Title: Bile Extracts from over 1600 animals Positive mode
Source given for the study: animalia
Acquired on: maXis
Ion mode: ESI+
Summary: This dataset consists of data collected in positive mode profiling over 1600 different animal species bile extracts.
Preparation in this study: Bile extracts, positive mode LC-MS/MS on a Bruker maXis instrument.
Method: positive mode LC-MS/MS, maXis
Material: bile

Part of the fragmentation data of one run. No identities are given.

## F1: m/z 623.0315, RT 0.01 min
125.989 <4>, 204.973 <3>, 245.936 <4>, 269.935 <4>, 274.931 <4>, 287.945 <4>, 289.944 <7>, 290.926 <7>, 291.936 <5>, 311.945 <4>, 329.957 <5>, 331.954 <14>, 333.948 <4>, 351.961 <10>, 352.945 <4>, 353.955 <5>, 373.961 <4>, 393.970 <22>, 395.967 <4>, 413.975 <12>, 415.973 <15>, 455.989 <21>, 457.986 <7>, 475.993 <24>, 477.990 <43>, 478.992 <5>, 540.006 <100>, 541.007 <13>, 558.019 <35>, 559.021 <4>, 623.032 <83>

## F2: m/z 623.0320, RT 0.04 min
125.991 <4>, 245.936 <3>, 247.931 <4>, 267.942 <4>, 269.938 <4>, 287.949 <4>, 289.942 <7>, 290.927 <6>, 291.938 <5>, 311.949 <4>, 329.956 <4>, 331.950 <12>, 333.950 <4>, 349.966 <4>, 351.959 <8>, 353.949 <4>, 371.969 <4>, 373.965 <3>, 391.976 <3>, 393.970 <24>, 395.970 <3>, 413.976 <16>, 415.970 <16>, 455.986 <23>, 457.984 <7>, 475.992 <26>, 477.990 <42>, 478.984 <7>, 540.006 <100>, 541.011 <14>, 558.017 <33>, 559.021 <5>, 623.031 <89>

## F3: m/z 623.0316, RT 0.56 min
269.939 <4>, 274.931 <4>, 287.945 <6>, 289.944 <6>, 291.941 <5>, 292.926 <4>, 309.948 <4>, 311.948 <4>, 329.959 <5>, 331.956 <11>, 333.948 <6>, 351.961 <9>, 353.954 <4>, 371.966 <4>, 373.964 <5>, 391.978 <5>, 393.971 <24>, 395.968 <7>, 413.975 <16>, 415.971 <15>, 416.958 <3>, 455.986 <22>, 457.985 <8>, 475.992 <26>, 477.990 <42>, 478.989 <5>, 539.899 <6>, 540.006 <100>, 541.012 <11>, 558.018 <31>, 559.017 <5>, 623.032 <95>

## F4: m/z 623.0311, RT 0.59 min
125.989 <6>, 204.975 <4>, 248.980 <4>, 269.938 <4>, 274.935 <5>, 287.945 <5>, 289.943 <8>, 290.926 <5>, 291.938 <5>, 309.952 <4>, 311.950 <4>, 329.958 <6>, 331.952 <14>, 333.944 <4>, 349.958 <4>, 351.960 <8>, 352.950 <3>, 353.960 <5>, 371.969 <4>, 373.963 <4>, 393.970 <26>, 395.966 <4>, 411.977 <4>, 413.976 <15>, 415.973 <14>, 416.960 <3>, 455.989 <23>, 457.985 <7>, 475.992 <22>, 477.989 <40>, 478.987 <5>, 540.006 <100>, 541.008 <12>, 558.018 <36>, 559.019 <4>, 623.030 <88>

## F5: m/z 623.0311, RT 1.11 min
125.989 <5>, 247.935 <4>, 269.937 <6>, 287.947 <6>, 289.943 <7>, 290.927 <5>, 291.941 <5>, 311.947 <4>, 329.961 <3>, 331.953 <13>, 333.948 <4>, 349.966 <4>, 351.958 <8>, 352.942 <3>, 353.952 <5>, 371.966 <4>, 373.964 <4>, 393.969 <24>, 395.964 <4>, 411.978 <3>, 413.977 <15>, 415.970 <16>, 416.962 <4>, 455.987 <19>, 457.982 <8>, 475.995 <27>, 477.988 <38>, 478.985 <7>, 540.006 <100>, 541.007 <11>, 558.018 <36>, 559.021 <4>, 623.033 <96>

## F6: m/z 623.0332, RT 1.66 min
125.991 <4>, 248.979 <3>, 269.939 <6>, 287.950 <5>, 289.940 <8>, 290.929 <4>, 291.940 <5>, 292.923 <3>, 329.959 <4>, 331.954 <13>, 333.946 <4>, 349.963 <4>, 351.959 <9>, 353.955 <5>, 373.960 <3>, 391.979 <4>, 393.970 <24>, 395.965 <4>, 413.977 <16>, 415.973 <15>, 455.987 <21>, 457.987 <7>, 475.993 <24>, 477.990 <38>, 478.989 <5>, 540.006 <100>, 541.012 <11>, 558.020 <36>, 559.013 <4>, 623.034 <90>

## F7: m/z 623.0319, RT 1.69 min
125.991 <6>, 204.973 <3>, 269.937 <5>, 287.947 <4>, 289.943 <9>, 290.927 <5>, 291.940 <4>, 292.923 <3>, 311.946 <4>, 329.959 <4>, 331.952 <16>, 333.948 <4>, 349.963 <4>, 351.959 <9>, 352.948 <5>, 353.956 <5>, 373.966 <4>, 391.976 <4>, 393.971 <25>, 395.969 <4>, 413.977 <15>, 414.967 <4>, 415.972 <16>, 416.970 <3>, 455.986 <20>, 457.982 <8>, 475.993 <26>, 477.988 <38>, 478.986 <5>, 540.005 <100>, 541.011 <12>, 558.018 <34>, 559.024 <4>, 623.031 <85>

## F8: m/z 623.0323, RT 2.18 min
125.987 <4>, 204.971 <3>, 247.931 <3>, 248.979 <4>, 269.936 <4>, 274.930 <3>, 287.949 <4>, 289.942 <8>, 290.931 <5>, 291.943 <4>, 309.958 <3>, 311.950 <3>, 329.956 <5>, 331.954 <13>, 333.948 <4>, 351.958 <8>, 352.950 <3>, 353.955 <6>, 373.962 <5>, 391.978 <3>, 393.973 <31>, 395.968 <5>, 413.977 <13>, 414.970 <4>, 415.970 <13>, 416.961 <4>, 455.986 <23>, 457.981 <6>, 475.992 <25>, 477.986 <37>, 478.982 <5>, 540.006 <100>, 541.004 <12>, 558.016 <35>, 559.020 <4>, 623.031 <82>

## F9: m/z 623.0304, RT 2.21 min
248.980 <4>, 269.935 <4>, 287.947 <5>, 289.944 <9>, 290.922 <5>, 291.937 <6>, 292.925 <4>, 309.949 <3>, 329.958 <5>, 331.954 <14>, 333.949 <4>, 349.962 <3>, 351.960 <10>, 352.944 <4>, 353.951 <5>, 373.966 <6>, 393.970 <28>, 395.966 <4>, 413.977 <16>, 415.971 <15>, 455.987 <22>, 457.983 <6>, 475.993 <25>, 477.988 <35>, 478.978 <5>, 540.006 <100>, 541.011 <12>, 558.017 <35>, 559.023 <5>, 623.033 <88>

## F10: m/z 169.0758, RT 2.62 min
115.057 <8>, 169.075 <100>

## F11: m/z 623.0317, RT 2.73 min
125.991 <3>, 269.939 <5>, 287.946 <5>, 289.944 <7>, 290.926 <6>, 291.940 <5>, 309.949 <3>, 329.957 <4>, 331.953 <13>, 333.950 <4>, 349.966 <3>, 351.960 <9>, 352.944 <4>, 353.954 <5>, 373.964 <5>, 391.975 <3>, 393.971 <23>, 395.969 <4>, 411.986 <3>, 413.976 <11>, 415.971 <13>, 416.961 <3>, 455.989 <19>, 456.991 <3>, 457.984 <6>, 475.994 <22>, 476.996 <3>, 477.991 <37>, 478.988 <5>, 540.006 <100>, 541.010 <12>, 558.018 <37>, 623.030 <90>

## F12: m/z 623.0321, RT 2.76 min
125.992 <4>, 269.938 <4>, 287.946 <6>, 289.944 <9>, 290.928 <4>, 291.934 <4>, 309.951 <4>, 311.948 <5>, 329.959 <5>, 331.953 <13>, 333.950 <5>, 351.959 <11>, 352.945 <4>, 353.956 <5>, 373.964 <6>, 391.973 <3>, 393.970 <24>, 395.969 <4>, 413.977 <17>, 415.975 <15>, 455.986 <23>, 457.985 <6>, 475.996 <27>, 477.989 <44>, 478.987 <5>, 540.007 <100>, 541.010 <13>, 558.019 <36>, 559.017 <4>, 623.033 <90>

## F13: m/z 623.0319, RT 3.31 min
125.993 <4>, 168.002 <4>, 245.937 <3>, 269.936 <4>, 287.950 <5>, 289.942 <8>, 290.930 <4>, 291.940 <4>, 329.958 <5>, 331.954 <13>, 333.946 <3>, 349.964 <3>, 351.959 <11>, 353.954 <5>, 373.964 <4>, 393.971 <26>, 395.964 <5>, 413.978 <14>, 414.960 <4>, 415.971 <14>, 455.987 <22>, 457.982 <6>, 475.993 <21>, 477.991 <39>, 478.979 <5>, 540.005 <100>, 541.009 <13>, 558.016 <35>, 559.023 <4>, 623.032 <85>

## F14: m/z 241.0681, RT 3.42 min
103.048 <5>, 119.085 <3>, 127.015 <3>, 130.061 <7>, 134.062 <3>, 135.081 <3>, 145.075 <22>, 170.073 <19>, 171.067 <6>, 172.088 <91>, 173.088 <4>, 174.086 <3>, 180.062 <4>, 182.068 <4>, 190.093 <9>, 191.079 <3>, 191.113 <3>, 197.093 <3>, 198.021 <5>, 198.066 <68>, 199.064 <7>, 200.083 <15>, 216.078 <100>, 217.077 <9>, 226.073 <3>

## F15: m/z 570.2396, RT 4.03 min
105.113 <3>, 126.016 <5>, 139.112 <6>, 155.091 <8>, 171.118 <4>, 184.070 <16>, 211.144 <7>, 225.160 <5>, 238.035 <4>, 249.163 <5>, 264.130 <4>, 269.190 <7>, 274.102 <3>, 310.984 <4>, 327.197 <5>, 365.254 <5>, 365.289 <11>, 366.292 <6>, 375.263 <4>, 383.291 <6>, 384.300 <3>, 393.279 <8>, 394.285 <4>, 401.297 <4>, 402.306 <4>, 429.243 <3>, 491.346 <5>, 498.210 <4>, 500.281 <5>, 518.289 <13>, 534.228 <4>, 536.280 <4>, 552.226 <8>, 554.226 <4>, 555.188 <4>, 570.242 <100>

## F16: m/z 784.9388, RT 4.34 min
148.003 <10>, 208.066 <18>, 209.068 <3>, 210.064 <2>, 337.158 <2>, 337.253 <20>, 338.256 <6>, 339.259 <3>, 413.268 <10>, 414.271 <3>, 431.282 <7>, 462.125 <2>, 462.266 <97>, 463.197 <5>, 463.266 <23>, 464.268 <11>, 480.272 <14>, 481.273 <3>, 498.284 <13>, 499.289 <5>, 500.275 <3>, 502.214 <3>, 502.260 <11>, 503.282 <2>, 516.297 <20>, 517.298 <7>, 518.302 <3>, 520.271 <15>, 521.275 <5>, 522.276 <2>, 538.162 <4>, 538.281 <100>, 539.217 <4>, 539.283 <24>, 540.281 <11>, 541.270 <3>

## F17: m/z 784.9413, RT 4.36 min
147.960 <6>, 148.007 <5>, 208.066 <16>, 337.109 <4>, 337.227 <10>, 337.257 <28>, 338.237 <5>, 413.242 <5>, 413.264 <7>, 431.278 <7>, 462.204 <8>, 462.270 <100>, 463.205 <8>, 463.270 <21>, 464.287 <11>, 465.273 <6>, 480.242 <8>, 480.278 <18>, 498.276 <13>, 499.299 <9>, 502.251 <15>, 503.278 <5>, 516.232 <5>, 516.299 <29>, 517.293 <12>, 520.177 <4>, 520.246 <15>, 520.275 <20>, 521.276 <10>, 536.238 <4>, 538.277 <61>, 539.186 <5>, 539.274 <23>, 540.294 <15>, 549.126 <5>, 554.187 <5>

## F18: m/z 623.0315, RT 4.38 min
125.991 <5>, 204.973 <3>, 269.934 <5>, 287.946 <5>, 289.944 <8>, 290.926 <6>, 291.940 <4>, 309.949 <3>, 311.949 <4>, 329.958 <4>, 331.952 <12>, 333.950 <5>, 349.964 <4>, 351.960 <10>, 352.947 <5>, 353.956 <6>, 373.965 <5>, 391.974 <4>, 393.972 <23>, 395.964 <4>, 411.982 <3>, 413.977 <13>, 414.958 <3>, 415.972 <14>, 455.986 <20>, 457.983 <6>, 475.993 <22>, 477.989 <40>, 478.984 <5>, 540.006 <100>, 541.009 <13>, 558.018 <32>, 559.017 <5>, 623.032 <81>

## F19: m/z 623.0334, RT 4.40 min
204.975 <3>, 247.931 <4>, 248.978 <3>, 269.936 <6>, 287.948 <5>, 289.945 <9>, 290.927 <5>, 291.943 <5>, 311.949 <4>, 329.958 <4>, 331.954 <14>, 333.949 <5>, 349.961 <4>, 351.961 <11>, 352.950 <4>, 353.953 <5>, 373.953 <4>, 393.970 <25>, 395.969 <6>, 413.973 <17>, 415.973 <16>, 455.987 <22>, 457.983 <9>, 475.992 <26>, 477.990 <44>, 478.980 <4>, 540.006 <100>, 541.003 <14>, 558.018 <36>, 623.033 <94>

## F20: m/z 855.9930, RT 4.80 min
126.022 <2>, 213.165 <2>, 241.192 <2>, 250.112 <6>, 253.195 <2>, 255.212 <4>, 379.296 <10>, 380.288 <2>, 504.313 <100>, 505.317 <32>, 506.317 <11>, 507.310 <2>, 522.325 <26>, 523.326 <9>, 524.323 <3>, 526.296 <2>, 540.249 <2>, 540.327 <9>, 541.260 <1>, 541.336 <2>, 542.174 <2>, 542.264 <18>, 543.260 <6>, 544.242 <2>, 544.307 <6>, 545.315 <1>, 558.340 <4>, 560.269 <4>, 561.281 <2>, 562.322 <5>, 563.317 <1>, 564.314 <1>, 578.266 <1>, 580.324 <13>, 581.332 <5>, 602.312 <3>

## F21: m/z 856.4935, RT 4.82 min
126.020 <2>, 213.161 <2>, 250.112 <8>, 253.186 <3>, 255.203 <3>, 379.296 <10>, 380.297 <3>, 504.160 <2>, 504.215 <7>, 504.314 <100>, 505.317 <36>, 506.316 <10>, 507.316 <3>, 522.322 <29>, 523.253 <2>, 523.327 <8>, 524.336 <2>, 526.283 <3>, 540.335 <9>, 541.341 <4>, 542.260 <18>, 543.265 <6>, 544.234 <3>, 544.306 <9>, 545.313 <3>, 558.349 <4>, 560.265 <4>, 561.277 <2>, 562.240 <2>, 562.318 <8>, 578.286 <3>, 580.251 <3>, 580.330 <23>, 581.332 <7>, 582.316 <2>, 602.316 <2>

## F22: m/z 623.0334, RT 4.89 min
125.990 <4>, 204.973 <3>, 245.935 <3>, 269.935 <4>, 287.950 <5>, 289.945 <8>, 290.927 <4>, 291.940 <5>, 309.954 <4>, 329.958 <4>, 331.955 <13>, 333.952 <5>, 351.962 <9>, 352.944 <4>, 353.957 <4>, 373.963 <5>, 391.976 <4>, 393.971 <25>, 395.968 <4>, 411.982 <3>, 413.976 <15>, 415.970 <13>, 416.963 <3>, 455.986 <20>, 457.982 <6>, 475.994 <24>, 477.991 <40>, 478.994 <6>, 540.007 <100>, 541.007 <13>, 558.018 <30>, 559.016 <5>, 623.033 <89>

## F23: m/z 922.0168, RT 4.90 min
166.024 <1>, 221.946 <1>, 327.285 <1>, 380.310 <1>, 432.140 <1>, 504.315 <2>, 505.321 <1>, 522.331 <2>, 526.282 <1>, 540.130 <1>, 562.318 <2>, 563.216 <1>, 577.193 <1>, 580.284 <1>, 580.327 <3>, 596.285 <3>, 597.270 <1>, 597.312 <2>, 602.309 <15>, 603.241 <2>, 603.307 <7>, 604.307 <2>, 605.324 <1>, 614.335 <1>, 634.222 <1>, 652.258 <2>, 664.266 <2>, 670.230 <1>, 677.975 <3>, 789.975 <4>, 790.996 <2>, 922.009 <100>

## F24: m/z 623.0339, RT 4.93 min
125.989 <4>, 269.937 <4>, 287.946 <4>, 289.943 <8>, 290.932 <5>, 291.937 <4>, 329.958 <4>, 331.953 <13>, 333.950 <4>, 351.960 <10>, 352.945 <5>, 353.955 <5>, 371.966 <4>, 373.964 <6>, 391.977 <4>, 393.967 <20>, 395.966 <6>, 413.978 <15>, 415.972 <15>, 416.969 <3>, 455.984 <20>, 457.983 <7>, 475.995 <22>, 477.989 <39>, 478.991 <6>, 540.005 <100>, 541.005 <13>, 558.017 <30>, 559.013 <4>, 602.027 <3>, 623.032 <93>

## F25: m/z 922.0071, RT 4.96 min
171.132 <2>, 301.145 <2>, 504.320 <2>, 522.328 <3>, 544.306 <3>, 562.311 <3>, 580.314 <4>, 596.291 <4>, 598.293 <2>, 602.231 <3>, 602.308 <16>, 603.203 <2>, 603.312 <6>, 604.316 <4>, 607.248 <1>, 612.253 <3>, 614.289 <2>, 644.018 <2>, 670.255 <2>, 677.881 <1>, 677.978 <3>, 789.996 <4>, 873.417 <2>, 922.011 <100>

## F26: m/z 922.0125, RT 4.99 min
253.199 <1>, 504.286 <1>, 544.312 <4>, 562.316 <3>, 565.969 <1>, 580.293 <3>, 597.312 <1>, 602.232 <2>, 602.305 <11>, 603.317 <5>, 612.277 <2>, 614.216 <2>, 624.296 <1>, 634.236 <2>, 646.760 <1>, 670.216 <1>, 677.941 <3>, 707.984 <1>, 790.001 <2>, 922.015 <100>

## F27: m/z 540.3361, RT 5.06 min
109.105 <7>, 119.085 <14>, 126.020 <45>, 135.113 <8>, 139.108 <10>, 142.941 <8>, 145.100 <8>, 147.117 <13>, 148.002 <11>, 159.119 <19>, 161.136 <12>, 171.115 <11>, 184.072 <100>, 185.077 <10>, 197.129 <9>, 201.164 <13>, 213.165 <22>, 214.163 <10>, 216.181 <8>, 231.183 <9>, 239.176 <8>, 241.196 <9>, 243.205 <12>, 250.111 <36>, 253.135 <8>, 253.193 <17>, 254.200 <11>, 255.212 <20>, 377.276 <16>, 379.295 <17>, 380.308 <8>, 395.294 <9>, 396.234 <9>, 441.332 <12>, 504.311 <34>, 520.324 <18>

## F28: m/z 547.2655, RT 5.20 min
119.087 <10>, 142.883 <4>, 142.938 <100>, 144.937 <5>, 149.998 <5>, 175.142 <4>, 180.114 <4>, 184.072 <4>, 199.153 <4>, 220.128 <4>, 224.251 <3>, 252.154 <3>, 255.203 <7>, 281.229 <3>, 282.235 <4>, 351.292 <7>, 369.300 <3>, 395.348 <4>, 413.355 <3>, 415.321 <4>, 423.235 <4>, 427.312 <25>, 428.329 <7>, 429.299 <3>, 445.332 <8>, 447.290 <3>, 487.262 <4>, 488.290 <3>, 493.992 <4>

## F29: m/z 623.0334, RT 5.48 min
269.940 <6>, 274.936 <4>, 287.949 <4>, 289.942 <6>, 291.935 <4>, 292.926 <4>, 311.949 <5>, 329.954 <4>, 331.953 <14>, 351.957 <9>, 352.944 <4>, 353.958 <5>, 373.960 <5>, 391.977 <4>, 393.971 <22>, 395.966 <5>, 413.975 <16>, 415.973 <15>, 416.955 <4>, 455.985 <17>, 457.981 <6>, 475.994 <23>, 477.988 <43>, 478.980 <5>, 540.006 <100>, 541.000 <11>, 558.014 <29>, 559.015 <6>, 602.015 <4>, 623.032 <95>

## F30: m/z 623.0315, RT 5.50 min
125.991 <3>, 245.938 <3>, 269.938 <4>, 274.926 <4>, 287.941 <4>, 289.942 <7>, 290.930 <5>, 291.939 <6>, 311.947 <3>, 329.955 <6>, 331.952 <10>, 333.950 <4>, 349.960 <4>, 351.960 <9>, 353.953 <5>, 373.960 <4>, 391.973 <4>, 393.972 <25>, 395.967 <7>, 411.980 <3>, 413.975 <14>, 415.970 <15>, 455.985 <22>, 457.983 <7>, 475.995 <22>, 477.989 <39>, 478.987 <4>, 494.001 <4>, 540.007 <100>, 541.010 <10>, 558.020 <29>, 602.024 <3>, 623.032 <83>

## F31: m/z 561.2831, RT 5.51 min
126.022 <13>, 142.938 <100>, 148.002 <23>, 155.074 <3>, 160.948 <6>, 161.128 <5>, 171.122 <4>, 173.108 <4>, 183.120 <4>, 197.138 <5>, 199.156 <6>, 201.153 <4>, 211.143 <6>, 213.160 <8>, 214.165 <4>, 215.181 <5>, 241.184 <5>, 242.198 <4>, 250.109 <12>, 253.187 <9>, 255.192 <9>, 255.217 <8>, 256.210 <4>, 365.310 <4>, 379.303 <11>, 380.303 <4>, 381.319 <4>, 441.334 <8>, 442.352 <4>, 459.347 <6>, 504.312 <12>, 505.322 <6>, 506.307 <5>, 528.307 <18>, 559.231 <5>, 561.281 <39>

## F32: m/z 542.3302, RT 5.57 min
104.106 <22>, 110.094 <2>, 121.104 <3>, 123.116 <2>, 124.998 <6>, 142.938 <3>, 146.978 <7>, 159.118 <3>, 161.132 <3>, 171.123 <2>, 173.133 <3>, 184.073 <100>, 185.075 <11>, 186.080 <2>, 199.141 <2>, 201.159 <4>, 203.175 <2>, 213.161 <3>, 215.181 <3>, 250.111 <2>, 254.195 <2>, 255.218 <2>, 258.108 <4>, 281.211 <2>, 335.244 <2>, 382.331 <2>, 441.336 <9>, 442.332 <11>, 459.342 <10>, 460.336 <6>, 481.129 <2>, 481.231 <19>, 482.229 <3>, 505.287 <3>, 506.332 <4>, 542.331 <5>

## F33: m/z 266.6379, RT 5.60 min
104.105 <20>, 105.109 <5>, 112.983 <4>, 124.985 <3>, 125.002 <5>, 130.988 <6>, 131.001 <8>, 136.930 <3>, 149.013 <17>, 162.947 <3>, 163.018 <8>, 165.012 <3>, 167.027 <9>, 169.042 <3>, 172.948 <3>, 180.957 <8>, 181.026 <5>, 184.073 <100>, 185.084 <5>, 190.965 <8>, 192.930 <3>, 192.956 <7>, 198.947 <4>, 198.967 <7>, 210.968 <6>, 216.974 <24>, 224.106 <6>, 228.922 <4>, 228.979 <31>, 234.988 <3>, 244.028 <7>, 246.959 <3>, 246.997 <6>, 254.992 <7>, 258.043 <4>, 259.028 <3>

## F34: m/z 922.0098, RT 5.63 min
104.109 <10>, 184.060 <2>, 301.226 <2>, 353.219 <3>, 415.190 <2>, 457.217 <6>, 494.311 <3>, 516.301 <7>, 590.226 <3>, 606.202 <2>, 677.932 <2>, 677.983 <3>, 861.277 <2>, 922.015 <100>

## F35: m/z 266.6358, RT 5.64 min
104.109 <30>, 125.000 <6>, 149.012 <12>, 150.033 <7>, 151.009 <6>, 162.946 <7>, 163.017 <9>, 164.985 <5>, 167.026 <18>, 171.025 <6>, 172.952 <7>, 181.034 <7>, 181.054 <5>, 183.035 <6>, 184.073 <100>, 190.958 <21>, 198.973 <7>, 208.930 <5>, 214.961 <10>, 216.982 <33>, 228.982 <23>, 240.096 <6>, 255.999 <6>, 257.969 <5>, 260.968 <6>

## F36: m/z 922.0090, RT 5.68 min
104.108 <8>, 184.066 <4>, 346.228 <3>, 348.890 <3>, 425.046 <3>, 457.242 <3>, 483.231 <5>, 484.231 <4>, 516.323 <4>, 542.334 <11>, 543.332 <5>, 616.222 <3>, 788.939 <3>, 789.995 <3>, 863.252 <3>, 922.016 <100>

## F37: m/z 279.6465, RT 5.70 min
105.064 <5>, 124.998 <22>, 131.007 <7>, 133.063 <5>, 148.998 <6>, 149.014 <14>, 154.938 <6>, 161.040 <5>, 162.945 <7>, 165.025 <6>, 167.030 <6>, 175.062 <5>, 181.022 <5>, 184.073 <100>, 190.968 <12>, 198.971 <10>, 213.953 <6>, 216.951 <7>, 216.976 <20>, 219.184 <5>, 228.979 <16>, 234.989 <6>, 237.076 <6>, 240.101 <59>, 242.104 <5>

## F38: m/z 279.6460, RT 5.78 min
95.088 <3>, 104.106 <26>, 105.112 <3>, 112.990 <9>, 124.997 <13>, 131.003 <10>, 136.932 <3>, 149.011 <14>, 154.934 <3>, 162.951 <4>, 163.017 <6>, 165.037 <4>, 166.062 <3>, 167.026 <9>, 169.047 <4>, 172.954 <9>, 181.031 <4>, 184.072 <100>, 185.079 <6>, 186.077 <4>, 190.934 <3>, 190.962 <11>, 192.960 <3>, 198.969 <9>, 205.110 <2>, 210.969 <3>, 216.976 <28>, 219.178 <3>, 228.980 <27>, 236.979 <3>, 240.094 <10>, 243.994 <3>, 244.024 <7>, 246.992 <8>, 254.995 <3>, 258.045 <8>

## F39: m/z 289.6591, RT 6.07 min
104.104 <9>, 105.095 <5>, 124.999 <24>, 131.002 <5>, 154.941 <5>, 164.987 <6>, 165.995 <6>, 181.022 <16>, 184.072 <67>, 185.071 <12>, 188.933 <5>, 189.924 <5>, 196.927 <11>, 201.030 <6>, 206.934 <7>, 213.957 <7>, 214.940 <36>, 228.974 <12>, 229.051 <5>, 232.953 <16>, 237.989 <20>, 240.028 <6>, 240.099 <56>, 240.955 <6>, 241.099 <6>, 244.950 <8>, 252.951 <30>, 255.079 <5>, 256.003 <100>, 256.997 <10>, 258.963 <5>, 270.966 <31>, 271.964 <5>, 272.969 <5>, 274.013 <49>, 275.022 <6>

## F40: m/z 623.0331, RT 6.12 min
184.073 <16>, 267.936 <5>, 269.937 <4>, 287.947 <4>, 289.937 <5>, 290.918 <3>, 291.937 <4>, 309.953 <4>, 329.956 <8>, 331.952 <14>, 349.967 <4>, 351.958 <7>, 352.947 <5>, 353.961 <6>, 371.963 <3>, 373.966 <5>, 391.971 <5>, 393.971 <23>, 395.950 <5>, 413.972 <12>, 415.970 <15>, 416.959 <3>, 455.987 <19>, 456.986 <4>, 457.986 <9>, 475.994 <26>, 477.990 <39>, 478.973 <5>, 540.007 <99>, 541.005 <12>, 558.018 <37>, 623.034 <100>
